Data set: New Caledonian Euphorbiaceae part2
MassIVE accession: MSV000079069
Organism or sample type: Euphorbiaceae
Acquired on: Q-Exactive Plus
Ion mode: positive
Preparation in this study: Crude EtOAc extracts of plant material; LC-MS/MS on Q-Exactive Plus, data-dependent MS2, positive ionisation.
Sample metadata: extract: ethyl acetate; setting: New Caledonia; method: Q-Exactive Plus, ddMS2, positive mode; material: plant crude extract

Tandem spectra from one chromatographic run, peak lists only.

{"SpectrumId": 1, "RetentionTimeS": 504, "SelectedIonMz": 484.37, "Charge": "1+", "mz_array": [81.070,89.060,95.086,109.102,199.094,484.369], "intensity_array": [1,3,1,1,2,100]}

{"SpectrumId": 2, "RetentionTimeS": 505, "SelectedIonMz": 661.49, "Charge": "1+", "mz_array": [89.060,95.086,121.102,661.487], "intensity_array": [1,1,1,100]}

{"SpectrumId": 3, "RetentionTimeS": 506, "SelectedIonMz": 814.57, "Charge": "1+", "mz_array": [435.255,447.218,461.234,462.238,507.279,508.279,534.263,535.271,536.274,537.278], "intensity_array": [3,5,8,6,9,4,24,100,48,5]}

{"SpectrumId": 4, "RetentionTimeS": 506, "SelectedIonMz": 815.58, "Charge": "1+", "mz_array": [448.221,461.234,462.237,463.240,507.285,508.281,534.263,535.270,536.274,537.277], "intensity_array": [5,5,9,4,4,9,12,68,100,31]}

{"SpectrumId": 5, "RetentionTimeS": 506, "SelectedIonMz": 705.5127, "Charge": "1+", "mz_array": [147.118,705.512], "intensity_array": [1,100]}

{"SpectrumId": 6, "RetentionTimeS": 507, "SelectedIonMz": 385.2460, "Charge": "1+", "mz_array": [57.071,71.086,102.013,118.974,160.995,273.120,274.123,385.246], "intensity_array": [4,5,40,7,79,100,7,29]}

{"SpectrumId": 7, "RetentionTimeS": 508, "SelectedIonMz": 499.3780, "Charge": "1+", "mz_array": [81.070,95.086,107.086,109.101,121.101,123.117,135.117,137.132,149.132,163.148,175.148,229.195,241.195,257.226], "intensity_array": [57,86,63,79,72,95,100,96,73,59,41,51,36,60]}

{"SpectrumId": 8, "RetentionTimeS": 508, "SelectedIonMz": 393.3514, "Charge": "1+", "mz_array": [69.071,81.070,95.086,107.086,109.102,119.086,121.101,123.117,133.101,137.133,175.148,187.148,229.195,393.352], "intensity_array": [44,56,100,44,79,50,49,38,45,40,37,53,63,81]}

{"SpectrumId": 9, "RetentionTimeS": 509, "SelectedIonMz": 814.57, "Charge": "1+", "mz_array": [447.217,461.233,462.238,507.278,508.279,534.263,535.270,536.273,537.276], "intensity_array": [5,9,6,8,4,23,100,50,5]}

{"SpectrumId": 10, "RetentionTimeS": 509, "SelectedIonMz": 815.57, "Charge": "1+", "mz_array": [447.218,448.220,461.233,462.237,463.240,507.283,508.280,534.263,535.269,536.273,537.277], "intensity_array": [3,5,5,9,4,5,8,12,67,100,32]}

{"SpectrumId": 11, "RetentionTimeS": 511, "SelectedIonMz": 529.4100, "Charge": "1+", "mz_array": [57.071,81.070,89.060,93.070,95.086,107.086,119.085,121.101,529.407], "intensity_array": [1,2,2,1,1,1,1,1,100]}

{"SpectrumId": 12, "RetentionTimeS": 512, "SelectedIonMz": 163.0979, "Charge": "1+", "mz_array": [54.035,81.045,82.053,95.061,97.076,107.086,113.964,121.064,121.076,122.071,123.080,136.087,140.082,163.098], "intensity_array": [93,74,5,11,5,5,5,9,5,99,7,43,7,100]}

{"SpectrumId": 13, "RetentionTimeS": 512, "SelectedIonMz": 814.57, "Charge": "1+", "mz_array": [435.253,447.216,461.233,462.237,507.277,508.279,534.263,535.270,536.273,537.277], "intensity_array": [3,4,8,6,8,4,23,100,50,5]}

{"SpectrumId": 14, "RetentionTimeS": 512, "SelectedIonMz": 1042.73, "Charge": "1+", "mz_array": [1041.727,1042.730], "intensity_array": [92,100]}

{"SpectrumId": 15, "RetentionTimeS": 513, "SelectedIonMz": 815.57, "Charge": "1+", "mz_array": [447.218,448.220,461.233,462.237,463.240,507.284,508.280,534.263,535.269,536.273,537.276], "intensity_array": [3,4,5,9,4,4,9,12,71,100,32]}

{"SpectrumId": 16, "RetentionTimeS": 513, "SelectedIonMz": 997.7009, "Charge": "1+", "mz_array": [997.701], "intensity_array": [100]}

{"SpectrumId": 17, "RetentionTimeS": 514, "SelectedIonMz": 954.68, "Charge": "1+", "mz_array": [953.675,954.678], "intensity_array": [96,100]}

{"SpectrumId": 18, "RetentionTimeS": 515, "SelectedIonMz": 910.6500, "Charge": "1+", "mz_array": [909.649,910.652], "intensity_array": [78,100]}

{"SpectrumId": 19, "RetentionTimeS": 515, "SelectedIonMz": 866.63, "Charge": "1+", "mz_array": [865.622,866.626], "intensity_array": [93,100]}

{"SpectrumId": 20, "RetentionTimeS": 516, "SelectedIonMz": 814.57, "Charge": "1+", "mz_array": [447.219,461.234,462.238,507.279,508.280,534.264,535.271,536.275,537.276], "intensity_array": [5,8,6,9,4,22,100,51,5]}

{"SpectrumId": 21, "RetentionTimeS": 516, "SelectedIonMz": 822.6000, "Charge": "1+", "mz_array": [64.100,822.599], "intensity_array": [1,100]}

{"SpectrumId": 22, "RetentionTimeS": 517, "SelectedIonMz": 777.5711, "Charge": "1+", "mz_array": [81.070,93.070,95.086,105.071,107.086,109.102,147.117,151.076,777.570], "intensity_array": [1,1,1,1,1,1,1,1,100]}

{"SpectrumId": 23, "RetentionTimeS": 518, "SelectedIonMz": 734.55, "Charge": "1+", "mz_array": [733.544,734.547], "intensity_array": [100,82]}

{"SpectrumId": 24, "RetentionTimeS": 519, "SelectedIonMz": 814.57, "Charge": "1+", "mz_array": [435.252,447.217,461.233,462.236,507.277,508.278,534.262,535.269,536.273,537.275], "intensity_array": [3,5,9,6,8,5,25,100,52,5]}

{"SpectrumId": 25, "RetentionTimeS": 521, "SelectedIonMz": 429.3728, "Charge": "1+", "mz_array": [57.071,69.070,71.086,81.070,95.086,97.102,107.086,109.101,159.117,165.091,175.112,311.295,411.362,429.373], "intensity_array": [59,63,60,99,100,36,36,54,46,65,63,36,50,68]}

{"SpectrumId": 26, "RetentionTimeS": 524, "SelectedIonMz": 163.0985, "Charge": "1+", "mz_array": [54.035,81.046,82.053,95.061,97.077,113.964,121.065,121.077,122.072,123.079,136.087,140.082,146.072,163.098], "intensity_array": [84,71,5,13,5,7,7,7,97,6,47,5,5,100]}

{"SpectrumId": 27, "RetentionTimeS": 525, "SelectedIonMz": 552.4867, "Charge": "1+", "mz_array": [57.071,69.071,71.087,73.066,83.087,85.102,87.045,89.061,95.086,133.087], "intensity_array": [29,5,31,5,4,20,4,100,3,23]}

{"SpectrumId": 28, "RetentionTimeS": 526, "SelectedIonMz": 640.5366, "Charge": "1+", "mz_array": [57.071,69.071,71.086,73.066,83.086,85.102,87.045,89.061,97.102,133.087,177.113], "intensity_array": [28,6,30,7,4,20,5,100,5,26,3]}

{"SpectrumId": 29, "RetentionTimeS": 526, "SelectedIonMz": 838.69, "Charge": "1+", "mz_array": [81.071,85.077,95.086,553.407,554.415,838.694], "intensity_array": [1,1,1,3,1,100]}

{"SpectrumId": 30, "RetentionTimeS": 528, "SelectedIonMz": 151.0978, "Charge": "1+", "mz_array": [67.030,68.050,69.045,82.066,83.061,84.056,97.076,109.076,110.072,111.079,122.071,124.087,134.071,151.098], "intensity_array": [7,13,13,6,11,6,5,16,50,63,6,17,13,100]}

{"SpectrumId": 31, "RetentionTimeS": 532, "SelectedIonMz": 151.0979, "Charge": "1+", "mz_array": [67.030,68.050,69.045,83.061,84.056,97.076,109.077,110.072,110.083,111.079,122.071,124.087,134.071,151.098], "intensity_array": [8,13,13,11,6,5,17,54,8,68,6,18,11,100]}

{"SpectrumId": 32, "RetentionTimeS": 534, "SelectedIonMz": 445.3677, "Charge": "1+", "mz_array": [57.071,69.071,71.086,81.070,83.086,93.070,95.086,97.102,107.086,109.101,139.075,149.132,165.055,165.091], "intensity_array": [53,73,36,45,55,22,46,44,24,25,100,22,24,25]}

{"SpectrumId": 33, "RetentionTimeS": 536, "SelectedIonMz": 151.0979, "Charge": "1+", "mz_array": [67.030,68.050,69.045,82.066,83.061,84.056,109.077,110.072,110.083,111.079,122.072,124.087,134.071,151.098], "intensity_array": [7,14,13,6,9,7,17,56,7,66,6,17,14,100]}

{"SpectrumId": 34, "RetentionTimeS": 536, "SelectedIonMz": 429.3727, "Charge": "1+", "mz_array": [57.071,69.070,71.086,81.070,83.086,85.102,95.086,109.101,149.096,163.112,165.091,177.091,191.107,205.123], "intensity_array": [26,15,23,14,10,13,18,10,12,16,100,13,15,11]}

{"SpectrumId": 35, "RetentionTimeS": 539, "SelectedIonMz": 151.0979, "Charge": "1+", "mz_array": [67.030,68.050,69.045,82.066,83.061,84.056,97.077,109.077,110.072,111.080,124.087,134.071,135.092,151.098], "intensity_array": [9,13,13,6,10,6,6,18,54,63,19,13,6,100]}

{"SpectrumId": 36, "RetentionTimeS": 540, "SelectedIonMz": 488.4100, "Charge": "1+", "mz_array": [57.071,60.045,69.071,71.086,81.070,83.086,85.102,149.096,165.091,166.094,177.091,179.107,191.107,205.123], "intensity_array": [13,4,3,11,5,3,7,8,100,7,15,3,7,4]}

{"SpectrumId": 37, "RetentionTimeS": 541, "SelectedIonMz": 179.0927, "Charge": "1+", "mz_array": [56.013,68.050,95.061,97.040,97.076,110.072,120.056,136.087,137.082,137.107,138.103,161.082,162.102,179.093], "intensity_array": [41,6,26,28,7,9,5,13,100,5,9,5,9,20]}

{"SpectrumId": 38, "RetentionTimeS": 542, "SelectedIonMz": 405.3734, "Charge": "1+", "mz_array": [57.071,69.070,71.086,83.086,97.102,139.075,151.112,153.091,167.107,181.122,195.138,209.154,223.169,405.373], "intensity_array": [44,34,42,30,23,100,30,28,53,72,74,58,32,41]}

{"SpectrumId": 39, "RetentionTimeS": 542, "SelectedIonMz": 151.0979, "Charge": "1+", "mz_array": [67.030,68.050,69.045,82.066,83.061,84.056,97.076,109.076,110.072,110.083,111.079,124.087,134.071,151.098], "intensity_array": [9,12,13,7,10,7,6,18,55,7,68,16,12,100]}

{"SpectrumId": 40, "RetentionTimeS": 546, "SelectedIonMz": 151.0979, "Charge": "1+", "mz_array": [67.030,68.050,69.045,82.066,83.061,84.056,97.076,109.076,110.072,110.084,111.079,124.087,134.071,151.098], "intensity_array": [10,13,13,6,10,7,7,18,50,8,70,18,12,100]}

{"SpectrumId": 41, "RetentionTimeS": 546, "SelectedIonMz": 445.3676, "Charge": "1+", "mz_array": [55.055,57.071,69.071,71.086,81.070,83.086,85.102,95.086,97.101,109.101,111.117,139.075,151.075,165.091], "intensity_array": [35,79,100,52,62,87,38,69,63,44,37,91,66,82]}

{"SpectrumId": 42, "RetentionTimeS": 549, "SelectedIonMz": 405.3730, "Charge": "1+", "mz_array": [57.071,69.070,71.086,83.086,97.102,139.075,151.112,153.091,167.107,181.122,195.138,209.154,223.169,405.373], "intensity_array": [50,36,40,35,24,100,30,31,46,79,61,58,34,51]}

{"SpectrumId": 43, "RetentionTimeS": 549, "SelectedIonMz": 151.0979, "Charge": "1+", "mz_array": [67.030,68.050,69.045,82.066,83.061,84.056,97.076,109.076,110.072,111.079,124.087,134.071,135.092,151.098], "intensity_array": [8,13,10,5,10,7,5,17,49,68,17,13,6,100]}

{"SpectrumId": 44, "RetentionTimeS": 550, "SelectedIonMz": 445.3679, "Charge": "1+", "mz_array": [55.055,57.071,69.070,71.086,81.070,83.086,95.086,97.101,135.080,139.076,151.075,165.091,177.091,203.107], "intensity_array": [26,54,69,42,34,52,30,36,22,24,75,100,33,49]}

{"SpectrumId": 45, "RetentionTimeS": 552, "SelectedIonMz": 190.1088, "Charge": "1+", "mz_array": [66.034,67.030,80.050,81.045,107.061,108.056,110.072,122.072,148.087,149.082,150.090,163.098,173.082,190.108], "intensity_array": [19,21,29,11,48,24,12,20,70,100,30,21,20,65]}

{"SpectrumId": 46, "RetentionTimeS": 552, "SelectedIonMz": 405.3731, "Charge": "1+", "mz_array": [57.071,71.086,85.102,93.070,95.086,111.081,127.076,139.075,153.091,167.107,181.122,195.138,209.154,405.373], "intensity_array": [28,30,19,55,45,42,10,100,48,33,31,24,18,37]}

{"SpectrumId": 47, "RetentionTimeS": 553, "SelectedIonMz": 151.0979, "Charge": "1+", "mz_array": [67.030,68.050,69.045,82.066,83.061,84.056,97.076,109.076,110.072,111.079,124.087,134.071,135.092,151.098], "intensity_array": [8,12,10,6,10,7,5,16,49,70,17,11,6,100]}

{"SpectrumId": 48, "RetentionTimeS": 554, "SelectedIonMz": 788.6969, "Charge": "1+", "mz_array": [57.071,71.086,85.076,85.102,89.060,133.086,311.294,312.298], "intensity_array": [6,5,4,3,13,4,100,10]}

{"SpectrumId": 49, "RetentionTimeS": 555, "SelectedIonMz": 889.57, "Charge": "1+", "mz_array": [485.233,486.240,503.243,504.248,515.243,516.247,531.239,532.242,533.245,550.252,559.233,560.237,561.240,592.263], "intensity_array": [20,21,23,32,22,32,55,100,31,27,24,51,18,29]}

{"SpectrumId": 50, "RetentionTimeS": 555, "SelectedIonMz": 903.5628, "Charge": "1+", "mz_array": [465.228,466.235,493.261,503.244,504.248,521.255,522.259,537.250,538.257,539.261,547.234,565.245,566.248,607.255], "intensity_array": [14,11,16,71,16,41,10,75,100,19,22,66,17,12]}

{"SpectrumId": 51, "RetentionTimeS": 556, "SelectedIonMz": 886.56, "mz_array": [459.217,475.210,485.234,503.244,515.244,521.260,531.239,541.223,547.234,548.240,549.250,559.234,591.260,609.271], "intensity_array": [6,10,23,38,32,12,100,8,14,10,24,53,32,12]}

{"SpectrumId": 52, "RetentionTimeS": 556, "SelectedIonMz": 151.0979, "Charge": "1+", "mz_array": [67.030,68.050,69.045,82.066,83.061,84.056,97.076,109.076,110.072,111.079,124.087,134.071,135.092,151.098], "intensity_array": [10,12,10,5,9,7,6,15,52,74,18,13,5,100]}

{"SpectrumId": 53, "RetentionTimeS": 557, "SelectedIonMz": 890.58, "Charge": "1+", "mz_array": [486.239,487.245,504.249,505.251,516.248,517.251,531.239,532.243,533.246,550.252,560.237,561.240,592.264,593.267], "intensity_array": [30,24,35,33,34,32,38,100,97,27,49,55,31,35]}

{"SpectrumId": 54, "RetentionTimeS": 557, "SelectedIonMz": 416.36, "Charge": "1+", "mz_array": [57.071,71.086,85.102,135.081,149.096,150.068,151.075,152.079,163.075,177.091,191.107,192.110,205.122,416.365], "intensity_array": [7,6,4,3,4,40,100,10,5,14,32,4,4,9]}

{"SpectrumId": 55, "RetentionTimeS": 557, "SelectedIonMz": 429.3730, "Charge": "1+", "mz_array": [57.071,71.086,81.070,85.102,95.086,149.096,163.112,164.083,165.091,166.094,175.112,177.091,191.107,205.123], "intensity_array": [16,12,6,6,7,9,13,7,100,7,5,11,15,13]}

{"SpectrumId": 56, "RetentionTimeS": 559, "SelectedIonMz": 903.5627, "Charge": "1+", "mz_array": [465.229,466.236,493.264,503.245,504.248,521.256,537.251,538.258,539.261,547.235,565.245,566.249,581.277,607.256], "intensity_array": [14,11,15,74,17,43,71,100,18,22,73,18,11,15]}

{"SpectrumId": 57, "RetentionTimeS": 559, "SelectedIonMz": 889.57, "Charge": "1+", "mz_array": [485.233,486.240,503.245,504.248,515.244,516.248,531.240,532.243,533.246,549.249,550.253,559.235,560.238,592.264], "intensity_array": [19,26,22,34,21,35,55,100,31,19,26,29,54,31]}

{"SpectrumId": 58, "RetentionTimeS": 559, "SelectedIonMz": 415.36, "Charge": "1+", "mz_array": [57.071,69.071,71.086,85.102,135.081,149.096,150.068,151.076,152.081,163.076,177.091,191.107,205.123], "intensity_array": [8,3,7,3,3,5,17,100,5,4,20,23,7]}

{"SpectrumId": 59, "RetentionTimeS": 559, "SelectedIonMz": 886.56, "mz_array": [459.217,475.210,485.234,503.245,515.245,521.260,531.240,541.224,547.234,548.241,549.250,559.234,591.260,609.271], "intensity_array": [7,11,23,35,33,11,100,8,8,8,24,51,31,12]}

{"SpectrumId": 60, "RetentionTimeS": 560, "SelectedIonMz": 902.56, "mz_array": [465.230,491.204,492.207,493.264,503.246,519.240,521.257,537.251,538.258,547.235,565.246,581.278,607.256,625.267], "intensity_array": [14,10,10,16,90,14,45,85,100,30,96,11,16,11]}

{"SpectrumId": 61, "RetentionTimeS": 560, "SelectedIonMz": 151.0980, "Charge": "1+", "mz_array": [67.030,68.050,69.045,83.061,84.056,95.086,97.076,109.077,110.072,111.079,123.081,124.087,134.071,151.098], "intensity_array": [11,12,12,9,7,10,6,17,51,72,20,17,12,100]}

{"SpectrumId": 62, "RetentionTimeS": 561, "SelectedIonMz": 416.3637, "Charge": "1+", "mz_array": [57.071,150.068,151.076,152.080,164.083,177.091,191.107,205.123,416.365], "intensity_array": [3,19,100,10,3,14,23,5,6]}

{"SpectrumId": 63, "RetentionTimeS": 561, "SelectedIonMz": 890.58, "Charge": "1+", "mz_array": [486.238,504.248,505.252,516.247,517.251,531.239,532.243,533.246,550.253,551.256,560.237,561.241,592.263,593.267], "intensity_array": [28,34,28,36,32,35,100,91,25,26,46,50,26,30]}

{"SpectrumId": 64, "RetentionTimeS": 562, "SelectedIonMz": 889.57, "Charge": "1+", "mz_array": [486.239,503.244,504.248,515.244,516.248,531.240,532.243,533.246,549.248,550.253,559.234,560.237,561.240,592.264], "intensity_array": [23,23,34,22,32,54,100,31,18,26,29,50,18,28]}

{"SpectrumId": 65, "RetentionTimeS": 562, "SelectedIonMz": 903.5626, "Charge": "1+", "mz_array": [465.229,492.206,493.267,503.245,504.251,519.239,521.257,537.251,538.257,539.261,547.234,565.245,566.249,607.255], "intensity_array": [14,14,15,77,19,19,39,78,100,18,37,88,25,20]}

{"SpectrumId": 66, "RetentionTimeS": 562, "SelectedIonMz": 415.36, "mz_array": [57.071,71.086,95.086,135.081,150.068,151.075,152.083,177.091,191.107,205.122], "intensity_array": [6,4,3,3,16,100,5,18,25,7]}

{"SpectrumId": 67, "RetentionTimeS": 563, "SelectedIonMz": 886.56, "mz_array": [459.216,475.210,485.234,503.244,515.244,521.260,531.239,541.223,547.233,548.241,549.250,559.234,591.260,609.270], "intensity_array": [7,10,23,37,33,11,100,9,10,10,24,52,32,13]}

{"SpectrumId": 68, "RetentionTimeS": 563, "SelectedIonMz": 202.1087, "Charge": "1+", "mz_array": [79.030,93.045,119.060,120.056,121.064,134.071,161.082,162.088,175.098,179.093,202.109], "intensity_array": [5,6,4,16,6,6,100,6,4,5,20]}

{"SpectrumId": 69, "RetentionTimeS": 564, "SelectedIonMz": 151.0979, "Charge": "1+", "mz_array": [67.030,68.050,69.045,82.066,83.061,84.056,109.077,110.072,110.083,111.079,124.087,134.071,135.092,151.098], "intensity_array": [10,12,12,6,10,8,18,54,7,71,18,12,6,100]}

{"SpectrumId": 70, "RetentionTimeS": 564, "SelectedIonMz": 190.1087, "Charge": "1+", "mz_array": [66.034,67.030,80.050,107.061,108.056,109.076,110.072,122.072,148.087,149.082,150.091,163.098,173.082,190.109], "intensity_array": [18,22,28,55,18,12,14,20,74,100,26,16,16,51]}

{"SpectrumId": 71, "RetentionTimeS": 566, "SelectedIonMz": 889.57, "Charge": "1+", "mz_array": [485.233,486.240,503.243,504.247,515.243,516.247,531.239,532.242,533.246,549.247,550.253,559.234,560.237,592.263], "intensity_array": [17,24,22,33,23,36,58,100,29,17,25,26,55,29]}

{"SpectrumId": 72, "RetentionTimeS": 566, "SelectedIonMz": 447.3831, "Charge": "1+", "mz_array": [57.071,69.070,71.086,81.070,83.086,89.060,95.086,107.086,135.080,139.075,163.075,165.091,166.094,181.086], "intensity_array": [12,8,9,6,7,8,6,12,49,8,33,100,5,9]}

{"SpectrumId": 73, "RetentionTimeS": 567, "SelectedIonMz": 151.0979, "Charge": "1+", "mz_array": [67.030,68.050,69.045,82.066,83.061,84.056,97.076,109.076,110.072,111.079,124.087,134.071,135.092,151.098], "intensity_array": [8,11,12,6,10,8,5,16,52,71,18,13,6,100]}

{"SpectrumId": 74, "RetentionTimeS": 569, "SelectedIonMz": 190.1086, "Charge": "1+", "mz_array": [66.034,67.030,80.050,107.061,108.056,110.072,122.071,147.066,148.087,149.082,150.090,163.098,173.082,190.108], "intensity_array": [15,26,35,55,23,13,26,16,75,100,33,25,22,67]}

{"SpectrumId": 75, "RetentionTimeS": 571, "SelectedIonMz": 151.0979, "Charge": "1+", "mz_array": [67.030,68.033,68.050,69.045,83.061,84.056,97.076,109.076,110.072,111.079,124.087,134.071,135.092,151.098], "intensity_array": [11,5,11,11,9,7,6,17,51,77,18,13,5,100]}

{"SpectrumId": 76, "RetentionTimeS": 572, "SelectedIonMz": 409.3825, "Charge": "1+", "mz_array": [69.070,81.070,83.086,95.086,107.086,109.101,121.101,123.117,135.117,137.132,147.117,149.132,161.132,163.148], "intensity_array": [18,71,15,100,18,40,22,32,23,81,12,15,11,12]}

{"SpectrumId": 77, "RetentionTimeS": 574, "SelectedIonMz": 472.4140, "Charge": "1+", "mz_array": [57.071,69.070,71.086,83.086,97.102,135.080,147.080,149.096,152.107,164.107,165.091,194.118,206.118,454.404], "intensity_array": [21,22,13,14,12,11,11,22,9,47,100,76,71,9]}

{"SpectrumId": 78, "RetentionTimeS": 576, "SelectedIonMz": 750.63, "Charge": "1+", "mz_array": [58.066,81.070,85.076,87.092,145.102,321.741,465.358,750.633], "intensity_array": [1,1,1,1,1,1,2,100]}

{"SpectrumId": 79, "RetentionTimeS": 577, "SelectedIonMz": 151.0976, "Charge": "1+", "mz_array": [67.030,68.050,69.045,82.066,83.061,84.056,97.076,109.076,110.072,111.079,124.087,134.071,135.092,151.098], "intensity_array": [10,13,12,7,9,7,6,18,52,77,17,12,6,100]}

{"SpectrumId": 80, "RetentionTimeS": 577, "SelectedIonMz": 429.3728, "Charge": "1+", "mz_array": [57.071,71.086,85.102,95.086,149.096,163.112,164.083,165.091,166.095,175.112,177.091,191.107,205.123,219.138], "intensity_array": [16,13,9,6,11,14,7,100,5,6,11,12,12,5]}

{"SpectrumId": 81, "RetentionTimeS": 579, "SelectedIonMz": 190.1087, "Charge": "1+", "mz_array": [66.034,67.030,80.050,107.061,108.056,110.072,111.079,122.071,148.087,149.082,150.090,163.098,173.082,190.108], "intensity_array": [16,22,35,66,19,14,12,21,80,100,41,23,16,69]}

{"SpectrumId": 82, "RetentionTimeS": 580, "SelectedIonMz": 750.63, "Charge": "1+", "mz_array": [58.066,74.097,81.070,85.077,87.092,93.071,95.086,107.086,119.086,465.354,466.357,750.635], "intensity_array": [1,1,1,1,1,1,1,1,1,2,1,100]}

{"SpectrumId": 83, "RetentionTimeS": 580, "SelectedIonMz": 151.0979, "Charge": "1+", "mz_array": [67.030,68.050,69.045,82.066,83.061,84.056,97.076,109.076,110.072,110.083,111.079,124.087,134.071,151.098], "intensity_array": [11,12,10,5,10,6,5,16,49,7,76,17,11,100]}

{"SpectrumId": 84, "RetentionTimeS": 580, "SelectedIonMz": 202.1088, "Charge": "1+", "mz_array": [79.030,93.045,119.061,120.056,121.064,134.071,161.082,162.088,175.098,179.092,202.109], "intensity_array": [5,5,3,16,4,5,100,6,4,4,15]}

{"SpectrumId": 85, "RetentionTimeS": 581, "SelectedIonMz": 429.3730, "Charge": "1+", "mz_array": [57.071,71.086,85.102,95.086,149.096,163.112,164.083,165.091,166.094,175.112,177.091,191.107,205.122,219.138], "intensity_array": [17,13,8,5,9,13,8,100,5,5,14,11,14,5]}

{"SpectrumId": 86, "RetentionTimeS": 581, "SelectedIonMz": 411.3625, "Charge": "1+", "mz_array": [55.055,57.071,69.071,71.086,81.070,83.086,95.086,97.065,97.102,109.065,135.117,161.096,175.112,411.362], "intensity_array": [28,27,47,21,50,100,34,53,22,39,23,22,20,62]}

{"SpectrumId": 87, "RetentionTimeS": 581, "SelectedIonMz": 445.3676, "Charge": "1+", "mz_array": [57.071,69.070,71.086,81.070,83.086,85.102,95.086,97.102,107.086,109.101,137.060,139.075,151.076,165.091], "intensity_array": [67,100,55,52,69,32,47,53,30,31,57,78,31,39]}

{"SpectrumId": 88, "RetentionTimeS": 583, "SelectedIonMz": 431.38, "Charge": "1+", "mz_array": [57.071,71.086,85.102,149.096,163.112,164.083,165.091,166.094,167.070,177.091,191.107,205.123,206.126,431.383], "intensity_array": [11,8,4,4,4,34,100,30,5,5,4,10,5,4]}

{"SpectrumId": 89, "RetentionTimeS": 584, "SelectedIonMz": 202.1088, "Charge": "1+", "mz_array": [64.010,79.030,93.045,120.056,121.064,134.071,161.082,162.088,175.098,179.093,202.109], "intensity_array": [4,5,5,16,5,4,100,6,4,6,17]}

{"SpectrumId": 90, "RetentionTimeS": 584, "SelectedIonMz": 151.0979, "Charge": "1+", "mz_array": [67.030,68.050,69.045,82.066,83.061,84.056,97.076,109.077,110.072,111.079,124.087,134.071,135.092,151.098], "intensity_array": [10,11,11,5,8,7,5,16,49,76,18,11,5,100]}

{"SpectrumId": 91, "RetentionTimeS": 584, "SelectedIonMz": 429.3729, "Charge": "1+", "mz_array": [57.071,71.086,85.102,95.086,149.096,163.112,164.083,165.091,166.094,175.112,177.091,191.107,205.122,219.138], "intensity_array": [15,13,7,5,9,13,14,100,6,6,12,12,13,5]}
